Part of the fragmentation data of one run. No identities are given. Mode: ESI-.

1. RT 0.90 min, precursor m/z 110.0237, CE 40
m/z 52.4168 (0.141)  m/z 78.9575 (0.219)  m/z 82.0285 (0.385)  m/z 86.3314 (0.143)  m/z 110.0235 (1.000)

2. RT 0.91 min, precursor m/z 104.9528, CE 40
m/z 69.7105 (0.821)  m/z 99.8324 (1.000)

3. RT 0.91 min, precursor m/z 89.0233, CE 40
m/z 71.0127 (0.028)  m/z 87.0077 (0.022)  m/z 89.0234 (1.000)

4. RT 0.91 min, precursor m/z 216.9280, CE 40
m/z 74.0231 (0.031)  m/z 78.9580 (0.698)  m/z 88.0744 (0.031)  m/z 89.0232 (0.056)  m/z 96.9693 (1.000)  m/z 127.8710 (0.033)  m/z 148.9505 (0.034)  m/z 151.0257 (0.081)  m/z 168.0427 (0.169)  m/z 187.1089 (0.076)  m/z 198.9177 (0.159)

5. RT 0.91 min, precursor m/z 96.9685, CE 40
m/z 78.9580 (1.000)  m/z 96.9692 (0.160)

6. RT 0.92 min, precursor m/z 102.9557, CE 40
m/z 55.6252 (0.241)  m/z 59.0125 (0.260)  m/z 69.1440 (0.272)  m/z 72.0078 (0.747)  m/z 74.0233 (1.000)

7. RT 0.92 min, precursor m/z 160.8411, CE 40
m/z 74.0235 (0.069)  m/z 89.0228 (0.078)  m/z 98.0228 (0.032)  m/z 104.0341 (0.071)  m/z 116.9270 (0.038)  m/z 132.9811 (0.036)  m/z 160.8412 (1.000)

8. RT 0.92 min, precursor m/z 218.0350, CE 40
m/z 78.9579 (1.000)  m/z 92.9268 (0.161)  m/z 101.9083 (0.090)  m/z 122.1614 (0.092)  m/z 127.8704 (0.139)  m/z 135.0292 (0.156)  m/z 151.0234 (0.495)  m/z 168.0433 (0.775)

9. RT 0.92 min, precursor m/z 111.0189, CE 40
m/z 50.9155 (0.076)  m/z 78.9570 (0.123)  m/z 111.0189 (1.000)

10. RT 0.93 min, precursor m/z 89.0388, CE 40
m/z 71.0127 (1.000)  m/z 87.0077 (0.908)

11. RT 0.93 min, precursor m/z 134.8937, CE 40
m/z 65.0135 (0.049)  m/z 92.0243 (1.000)  m/z 93.0281 (0.053)  m/z 134.8939 (0.146)

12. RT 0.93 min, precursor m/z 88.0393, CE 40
m/z 71.0127 (1.000)  m/z 85.8322 (0.086)  m/z 88.0393 (0.577)

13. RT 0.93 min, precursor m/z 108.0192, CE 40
m/z 82.0289 (0.285)  m/z 108.0199 (1.000)

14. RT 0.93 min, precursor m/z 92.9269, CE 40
m/z 80.7304 (0.017)  m/z 92.9269 (1.000)

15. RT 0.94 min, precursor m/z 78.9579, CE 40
m/z 78.9177 (0.006)  m/z 78.9369 (0.007)  m/z 78.9580 (1.000)  m/z 78.9800 (0.008)

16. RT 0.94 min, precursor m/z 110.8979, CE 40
m/z 65.0484 (0.361)  m/z 78.9575 (0.413)  m/z 79.9911 (0.361)  m/z 110.8979 (1.000)

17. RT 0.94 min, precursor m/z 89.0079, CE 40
m/z 71.0127 (1.000)  m/z 87.0077 (0.868)

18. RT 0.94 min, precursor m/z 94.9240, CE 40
m/z 78.9580 (1.000)  m/z 94.9239 (0.045)

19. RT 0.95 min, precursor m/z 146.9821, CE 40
m/z 72.7285 (0.051)  m/z 73.3478 (0.058)  m/z 88.4482 (0.045)  m/z 89.0232 (1.000)  m/z 94.7977 (0.052)  m/z 120.9540 (0.130)

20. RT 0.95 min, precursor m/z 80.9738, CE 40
m/z 53.7843 (0.984)  m/z 60.3464 (1.000)

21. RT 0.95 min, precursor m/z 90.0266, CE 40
m/z 50.0058 (0.040)  m/z 68.1789 (0.048)  m/z 80.1441 (0.055)  m/z 90.0267 (1.000)

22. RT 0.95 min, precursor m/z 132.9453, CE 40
m/z 65.0133 (0.047)  m/z 92.0243 (1.000)  m/z 96.9690 (0.094)  m/z 115.0025 (0.041)

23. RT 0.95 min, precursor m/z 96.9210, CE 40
m/z 78.9580 (1.000)

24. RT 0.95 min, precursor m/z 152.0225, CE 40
m/z 59.9508 (0.034)  m/z 78.9577 (0.133)  m/z 92.9270 (0.187)  m/z 93.0446 (0.049)  m/z 94.9242 (0.331)  m/z 108.0192 (0.370)  m/z 109.0229 (1.000)  m/z 110.0241 (0.056)  m/z 124.0391 (0.050)  m/z 127.0322 (0.048)  m/z 145.9541 (0.035)

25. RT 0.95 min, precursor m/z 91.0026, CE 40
m/z 50.5833 (1.000)  m/z 60.4126 (0.939)

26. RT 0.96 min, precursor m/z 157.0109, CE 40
m/z 78.9579 (0.424)  m/z 89.0234 (0.640)  m/z 96.9689 (1.000)  m/z 128.8990 (0.032)  m/z 129.0025 (0.040)  m/z 130.9824 (0.069)  m/z 138.9138 (0.141)

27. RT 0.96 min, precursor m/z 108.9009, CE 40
m/z 61.0285 (0.195)  m/z 66.0337 (0.317)  m/z 82.0284 (1.000)  m/z 108.9003 (0.673)

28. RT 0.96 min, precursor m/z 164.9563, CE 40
m/z 78.9579 (0.438)  m/z 80.0571 (0.043)  m/z 80.0681 (0.030)  m/z 89.0234 (0.095)  m/z 92.9275 (0.057)  m/z 96.9690 (1.000)  m/z 121.0659 (0.042)  m/z 136.9324 (0.062)  m/z 147.0440 (0.036)

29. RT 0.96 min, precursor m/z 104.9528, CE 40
m/z 70.0834 (0.931)  m/z 71.0503 (0.858)  m/z 88.9289 (1.000)  m/z 100.8870 (1.000)

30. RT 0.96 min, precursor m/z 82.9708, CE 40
m/z 51.8160 (0.904)  m/z 51.8813 (0.874)  m/z 56.6968 (0.827)  m/z 56.7992 (0.870)  m/z 60.6953 (0.960)  m/z 63.5430 (1.000)  m/z 66.3909 (0.824)  m/z 66.8398 (0.951)  m/z 71.2349 (0.952)  m/z 75.7124 (0.846)  m/z 76.1696 (0.915)  m/z 78.5259 (0.935)  m/z 78.9470 (0.869)  m/z 79.2734 (0.963)

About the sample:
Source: Homo sapiens
Acquired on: Thermo Orbitrap Exploris 120
This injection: material: whole blood; method: negative ion mode, C18; chromatography: Reversed phase; ACQUITY UPLC BEH C18 (100 x 2.1mm,1.7um)
Dataset: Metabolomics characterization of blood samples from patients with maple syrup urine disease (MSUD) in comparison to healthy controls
